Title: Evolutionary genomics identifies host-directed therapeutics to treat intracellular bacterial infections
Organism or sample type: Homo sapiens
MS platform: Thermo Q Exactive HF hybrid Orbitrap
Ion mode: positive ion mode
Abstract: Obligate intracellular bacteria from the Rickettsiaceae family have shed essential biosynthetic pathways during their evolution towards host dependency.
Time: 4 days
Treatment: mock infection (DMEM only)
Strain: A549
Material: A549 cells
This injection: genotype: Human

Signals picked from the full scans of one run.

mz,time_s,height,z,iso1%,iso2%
304.8917,82,3.6e5,-,-,-
139.0754,82,3.0e5,-,-,-
88.0505,82,2.4e5,-,-,-
332.1816,83,1.2e6,-,-,-
458.2608,83,1.2e6,-,-,-
229.1182,83,9.4e5,-,-,-
97.0397,83,9.1e5,-,-,-
246.1522,83,8.7e5,-,-,-
368.4249,83,7.8e5,-,-,-
72.0444,83,6.7e5,-,-,-
328.2329,83,5.9e5,-,-,-
335.2215,83,5.1e5,-,-,-
144.1019,83,2.6e5,-,-,-
284.2066,83,2.7e6,1,13,-
200.9956,83,2.4e6,-,-,-
177.1121,83,2.3e6,-,-,-
720.5883,83,2.2e6,1,35,-
788.6147,83,2.2e6,1,46,-
60.0446,83,2.2e6,-,-,-
520.3328,83,2.1e6,1,31,-
744.5897,83,2.0e6,1,49,-
289.8888,83,2.0e6,-,-,-
784.5846,83,1.7e6,1,40,-
334.1428,83,1.5e6,-,-,-
756.5533,83,1.4e6,-,-,-
342.3365,83,1.4e6,1,22,-
716.5583,83,1.4e6,1,52,-
692.5578,83,1.3e6,1,37,-
370.3678,83,1.3e6,-,-,-
564.3590,83,1.2e6,-,-,-
233.1127,83,1.2e6,-,-,-
678.5067,83,1.0e6,1,34,-
379.2488,83,9.0e5,-,-,-
217.1048,83,8.8e5,-,-,-
608.3849,83,8.7e5,-,-,-
357.2357,83,8.3e5,-,-,-
782.5683,83,8.2e5,1,43,-
746.5683,83,8.1e5,1,57,-
68.9936,83,7.5e5,-,-,-
81.3933,83,7.5e5,-,-,-
401.2624,83,7.4e5,-,-,-
770.6043,83,7.3e5,-,-,-
214.2530,83,7.3e5,-,-,-
320.1271,83,6.3e5,-,-,-
398.3992,83,6.0e5,-,-,-
393.7402,83,5.9e5,-,-,-
84.5078,83,5.7e5,-,-,-
772.6207,83,5.7e5,-,-,-
832.4776,83,5.5e5,-,-,-
742.5743,83,5.4e5,-,-,-
120.0655,83,5.0e5,-,-,-
407.7558,83,5.0e5,-,-,-
652.4115,83,4.7e5,-,-,-
768.5900,83,4.5e5,-,-,-
810.6013,83,3.7e5,-,-,-
81.3948,83,3.2e5,-,-,-
81.5049,83,2.7e5,-,-,-
183.1356,83,2.5e5,-,-,-
462.7278,83,2.5e5,-,-,-
432.8216,83,2.5e5,-,-,-
97.5144,83,2.6e6,-,-,-
109.5217,83,2.6e6,-,-,-
196.0479,83,2.3e6,-,-,-
230.2478,83,1.2e6,-,-,-
407.8243,83,1.2e6,-,-,-
433.8189,83,1.0e6,-,-,-
690.5425,83,7.2e5,-,-,-
107.5173,83,7.1e5,-,-,-
423.2749,83,6.9e5,-,-,-
110.5185,83,6.4e5,-,-,-
860.5087,83,5.6e5,-,-,-
99.0105,83,5.3e5,-,-,-
112.9667,83,5.1e5,-,-,-
90.0085,83,4.7e5,-,-,-
109.5239,83,4.6e5,-,-,-
314.3053,83,4.3e5,-,-,-
306.9018,83,4.3e5,-,-,-
345.1769,83,4.2e5,-,-,-
175.5348,83,3.6e5,-,-,-
744.5547,83,3.6e5,-,-,-
720.5525,83,3.5e5,-,-,-
445.2880,83,3.3e5,-,-,-
503.7538,83,2.8e5,-,-,-
724.5284,83,2.7e5,-,-,-
89.0709,84,1.4e6,-,-,-
98.0136,84,1.4e6,-,-,-
405.8241,84,1.3e6,-,-,-
205.0170,84,8.1e5,-,-,-
336.8023,84,7.2e5,-,-,-
216.0950,84,4.2e5,-,-,-
108.0807,84,3.4e5,-,-,-
359.8185,84,2.7e6,1,13,-
505.7489,84,1.4e6,1,28,33
332.9106,84,1.2e6,-,-,-
286.8916,84,1.0e6,-,-,-
464.7226,84,7.8e5,-,-,-
364.7976,84,7.6e5,-,-,-
99.0122,84,6.5e5,-,-,-
400.8450,84,5.5e5,-,-,-
357.8231,84,5.0e5,-,-,-
77.0390,84,4.0e5,-,-,-
416.2275,84,3.9e5,-,-,-
313.9286,84,2.8e5,-,-,-
246.8622,85,1.1e6,-,-,-
130.0864,85,8.0e5,-,-,-
290.2688,85,7.9e5,-,-,-
173.0784,85,7.7e5,-,-,-
206.1387,85,4.9e5,-,-,-
107.0702,85,4.5e5,-,-,-
326.9199,85,2.5e6,-,-,-
285.8933,85,2.1e6,-,-,-
318.7921,85,7.2e5,-,-,-
303.9040,85,6.7e5,-,-,-
366.7980,85,6.0e5,-,-,-
398.3263,85,5.1e5,-,-,-
406.8268,85,3.3e5,-,-,-
355.8760,85,3.1e5,-,-,-
80.0495,85,2.8e6,-,-,-
264.0066,85,2.5e6,-,-,-
83.0604,85,2.3e6,-,-,-
327.9181,85,1.7e6,-,-,-
119.0605,85,1.6e6,-,-,-
266.0069,85,1.3e6,-,-,-
96.0444,85,1.3e6,-,-,-
288.8911,85,1.2e6,-,-,-
138.0913,85,1.1e6,-,-,-
78.0341,85,9.4e5,-,-,-
409.8205,85,7.2e5,-,-,-
291.8844,85,6.9e5,-,-,-
302.9206,85,5.9e5,-,-,-
164.0818,85,5.3e5,-,-,-
137.9985,85,4.5e5,-,-,-
334.9098,85,4.5e5,-,-,-
277.8601,85,4.3e5,-,-,-
114.9642,85,3.3e5,-,-,-
397.7941,85,3.1e5,-,-,-
182.1903,85,2.7e5,-,-,-
71.9710,85,2.4e5,-,-,-
219.9724,86,1.7e6,-,-,-
320.8841,86,8.6e5,-,-,-
307.8994,86,8.4e5,-,-,-
389.2028,86,5.9e5,-,-,-
316.8911,86,5.2e5,-,-,-
114.1278,86,4.9e5,-,-,-
287.8794,86,4.7e5,-,-,-
195.1572,86,4.6e5,-,-,-
322.8832,86,4.2e5,-,-,-
178.9458,86,3.7e5,-,-,-
122.6721,86,1.0e6,-,-,-
123.4397,86,1.0e6,-,-,-
118.0862,86,8.0e5,-,-,-
304.9021,86,5.7e5,-,-,-
191.1542,86,4.1e5,-,-,-
300.9204,86,4.0e5,-,-,-
495.7198,86,2.7e5,-,-,-
395.7954,87,4.2e5,-,-,-
95.0491,87,4.1e5,-,-,-
219.0974,87,3.9e5,-,-,-
354.7686,87,2.8e5,-,-,-
286.3102,87,2.5e5,-,-,-
197.0008,87,2.4e5,-,-,-
61.0398,88,1.3e6,-,-,-
338.3415,88,2.5e5,-,-,-
110.5218,88,1.1e6,-,-,-
227.1752,88,4.9e5,-,-,-
313.9285,88,3.2e5,-,-,-
370.2950,88,3.0e5,-,-,-
106.0321,88,2.7e5,-,-,-
130.0863,88,2.5e5,-,-,-
182.9757,89,7.3e5,-,-,-
183.9849,89,6.3e5,-,-,-
225.0147,89,2.3e5,-,-,-
274.2739,89,1.1e6,-,-,-
149.0233,89,3.7e5,-,-,-
209.9459,89,3.4e5,-,-,-
137.9877,89,2.9e5,-,-,-
193.1433,89,2.6e5,-,-,-
136.0215,89,2.3e5,-,-,-
174.9569,90,5.2e5,-,-,-
75.0998,90,6.5e5,-,-,-
201.9910,90,2.8e5,-,-,-
98.0965,90,2.7e5,-,-,-
147.9836,91,8.0e5,-,-,-
130.5773,91,7.1e5,-,-,-
129.7425,91,5.5e5,-,-,-
359.9462,91,4.9e5,-,-,-
300.8972,91,3.1e5,-,-,-
341.9235,91,6.6e5,-,-,-
295.2873,91,5.1e5,-,-,-
208.1542,91,3.1e5,-,-,-
228.0687,91,3.0e5,-,-,-
125.1073,91,5.2e5,-,-,-
295.8706,91,2.9e5,-,-,-
325.3214,91,2.8e5,-,-,-
77.0389,91,2.7e5,-,-,-
73.0889,92,3.3e5,-,-,-
74.0977,92,3.0e5,-,-,-
161.9696,92,2.7e5,-,-,-
133.9271,92,3.2e5,-,-,-
145.9793,93,3.0e5,-,-,-
176.9528,93,3.2e5,-,-,-
98.9616,93,2.6e5,-,-,-
213.9828,94,2.0e6,-,-,-
137.0001,94,7.4e5,-,-,-
170.9851,94,6.2e5,-,-,-
170.9610,94,5.5e5,-,-,-
308.8578,94,5.4e5,-,-,-
113.1154,94,5.3e5,-,-,-
187.9847,94,3.1e5,-,-,-
182.0222,94,2.9e5,-,-,-
318.8864,94,2.5e6,-,-,-
174.9532,94,2.2e6,-,-,-
215.9795,94,5.2e5,-,-,-
104.0706,94,3.7e5,-,-,-
167.1542,95,3.3e5,-,-,-
105.9539,95,6.3e5,-,-,-
77.9989,95,2.5e5,-,-,-
121.9662,95,7.0e5,-,-,-
123.9642,95,3.2e5,-,-,-
100.5100,96,2.6e5,-,-,-
182.9773,96,5.1e5,-,-,-
99.5122,97,5.3e5,-,-,-
99.0135,97,4.0e5,-,-,-
196.1802,97,3.0e5,-,-,-
80.0495,98,1.5e6,-,-,-
182.9935,98,5.6e5,-,-,-
129.7425,98,3.6e5,-,-,-
72.0444,98,3.1e5,-,-,-
328.0411,99,8.0e5,-,-,-
182.9947,99,5.3e5,-,-,-
157.1699,99,3.2e5,-,-,-
310.8551,99,3.0e5,-,-,-
110.5218,99,9.6e5,-,-,-
173.9600,99,3.2e5,-,-,-
139.9956,99,2.9e5,-,-,-
99.0135,99,3.9e5,-,-,-
157.1336,99,2.4e5,-,-,-
235.1803,100,2.4e5,-,-,-
240.1805,101,1.9e6,1,19,-
296.1352,101,1.4e6,-,-,-
111.0917,101,9.3e5,-,-,-
131.9297,101,8.2e5,-,-,-
129.7427,101,6.2e5,-,-,-
224.9882,101,3.2e5,-,-,-
355.0409,101,2.6e5,-,-,-
196.1547,101,8.6e5,-,-,-
210.1965,101,5.3e5,-,-,-
87.0553,101,4.5e5,-,-,-
449.8141,101,2.8e5,-,-,-
84.0808,102,1.0e6,-,-,-
88.0757,102,8.1e5,-,-,-
333.0199,102,4.6e5,-,-,-
322.9911,102,4.1e5,-,-,-
251.1852,102,3.1e5,-,-,-
228.1958,102,2.8e5,-,-,-
337.8746,102,2.8e5,-,-,-
212.1491,102,1.7e6,1,14,-
304.8916,102,3.1e5,-,-,-
92.0369,102,3.1e5,-,-,-
404.8160,102,2.9e5,-,-,-
121.0397,103,1.6e6,-,-,-
100.5099,103,2.8e5,-,-,-
182.0221,103,2.7e5,-,-,-
345.9305,103,2.4e5,-,-,-
130.1301,103,1.8e6,1,16,-
73.0889,103,3.5e5,-,-,-
205.0169,103,3.0e5,-,-,-
196.1260,104,1.1e6,-,-,-
335.8765,104,6.9e5,-,-,-
198.1768,104,3.8e5,-,-,-
133.0859,104,3.7e5,-,-,-
90.0550,104,3.3e5,-,-,-
72.0445,104,3.1e5,-,-,-
70.0652,104,4.1e5,-,-,-
116.0819,104,4.1e5,-,-,-
449.8142,104,3.6e5,-,-,-
226.2164,104,3.1e5,-,-,-
246.2425,104,2.4e5,-,-,-
299.9124,105,2.4e6,-,-,-
114.0661,105,2.9e5,-,-,-
316.9025,105,1.3e6,-,-,-
130.5771,105,1.2e6,-,-,-
129.7427,105,9.9e5,-,-,-
297.9171,105,3.2e5,-,-,-
239.1488,105,1.6e6,-,-,-
276.8965,105,3.6e5,-,-,-
98.0965,105,3.0e5,-,-,-
343.2409,105,2.7e5,-,-,-
99.0137,106,5.2e5,-,-,-
197.9799,106,1.3e6,-,-,-
131.1897,106,3.0e5,-,-,-
130.1664,107,2.9e6,-,-,-
130.1881,107,1.4e6,-,-,-
132.1686,107,3.7e5,-,-,-
215.0875,107,3.6e5,-,-,-
258.8861,107,2.5e5,-,-,-
130.1680,107,2.6e6,-,-,-
130.1489,107,2.2e6,-,-,-
256.1754,107,1.2e6,-,-,-
130.1733,107,1.0e6,-,-,-
198.9784,107,7.3e5,-,-,-
295.2873,107,4.7e5,-,-,-
141.9619,107,3.3e5,-,-,-
184.9895,107,3.0e5,-,-,-
131.1685,107,5.9e5,-,-,-
176.9593,107,5.3e5,-,-,-
214.1003,107,3.6e5,-,-,-
77.0390,108,3.8e5,-,-,-
77.9988,108,3.0e5,-,-,-
158.9487,108,1.7e6,-,-,-
139.1229,108,1.5e6,-,-,-
130.9664,108,1.1e6,-,-,-
300.2016,108,5.6e5,-,-,-
362.8954,108,4.2e5,-,-,-
182.1651,108,4.1e5,-,-,-
298.1064,109,2.4e5,-,-,-
130.1759,109,4.7e5,-,-,-
112.9560,109,2.4e5,-,-,-
214.1011,110,5.2e5,-,-,-
216.0949,110,4.3e5,-,-,-
251.1851,110,3.2e5,-,-,-
244.9976,110,2.5e5,-,-,-
115.1229,111,2.4e5,-,-,-
100.9323,111,2.4e5,-,-,-
77.0390,111,3.8e5,-,-,-
352.8667,111,3.4e5,-,-,-
100.0757,112,2.6e6,-,-,-
122.0965,112,9.3e5,-,-,-
182.9946,113,3.4e5,-,-,-
196.1797,113,3.2e5,-,-,-
182.1903,113,2.1e6,-,-,-
171.9929,113,1.3e6,-,-,-
203.9710,113,1.3e6,-,-,-
136.0618,113,1.2e6,-,-,-
120.0807,113,5.7e5,-,-,-
344.2276,113,4.0e5,-,-,-
137.0000,113,3.7e5,-,-,-
170.9850,113,3.2e5,-,-,-
96.0808,113,2.5e5,-,-,-
196.1590,113,2.5e5,-,-,-
195.0090,113,2.4e5,-,-,-
150.0549,114,1.4e6,-,-,-
301.9129,114,4.8e5,-,-,-
415.0114,114,3.5e5,-,-,-
182.9752,114,3.5e5,-,-,-
398.0214,114,3.3e5,-,-,-
233.1117,114,4.1e5,-,-,-
214.0998,114,4.0e5,-,-,-
113.9637,115,2.7e6,1,3,4
196.1799,115,3.1e5,-,-,-
182.9755,115,4.0e5,-,-,-
217.9858,115,3.1e5,-,-,-
198.1764,115,2.9e5,-,-,-
128.1433,115,2.8e5,-,-,-
388.2539,115,2.8e5,-,-,-
113.9637,116,2.4e6,1,3,-
169.0687,116,4.3e5,-,-,-
226.2163,116,2.5e5,-,-,-
111.0202,116,1.4e6,-,-,-
200.9789,116,7.5e5,-,-,-
183.1935,116,2.9e5,-,-,-
243.0020,117,6.6e5,-,-,-
80.0495,117,1.5e6,-,-,-
70.0652,117,3.4e5,-,-,-
329.9180,117,2.6e5,-,-,-
130.0863,117,2.4e5,-,-,-
196.1802,118,3.0e5,-,-,-
214.1011,118,5.0e5,-,-,-
142.9590,119,2.6e5,-,-,-
250.0932,120,3.7e5,-,-,-
183.9848,120,2.4e5,-,-,-
110.5218,120,5.4e5,-,-,-
160.0968,120,4.4e5,-,-,-
242.0109,120,3.0e5,-,-,-
77.0390,121,3.5e5,-,-,-
99.0137,122,2.7e5,-,-,-
214.0772,122,5.1e5,-,-,-
214.0800,122,4.5e5,-,-,-
100.0757,123,2.7e6,-,-,-
83.0603,123,1.4e6,-,-,-
182.9764,123,3.0e5,-,-,-
196.1800,124,2.7e5,-,-,-
99.0137,124,2.9e5,-,-,-
83.0604,125,1.3e6,-,-,-
61.0398,125,1.1e6,-,-,-
110.5218,125,5.4e5,-,-,-
246.2426,125,3.5e5,-,-,-
199.9712,125,3.1e5,-,-,-
106.0862,125,3.0e5,-,-,-
77.0390,126,3.1e5,-,-,-
233.1116,126,3.4e5,-,-,-
233.1107,127,4.2e5,-,-,-
77.0390,127,2.5e5,-,-,-
139.9879,128,2.2e6,-,-,-
83.0604,128,1.2e6,-,-,-
86.0600,128,5.9e5,-,-,-
110.5218,128,4.9e5,-,-,-
146.0811,128,4.4e5,-,-,-
214.0800,130,4.3e5,-,-,-
214.1016,130,4.7e5,-,-,-
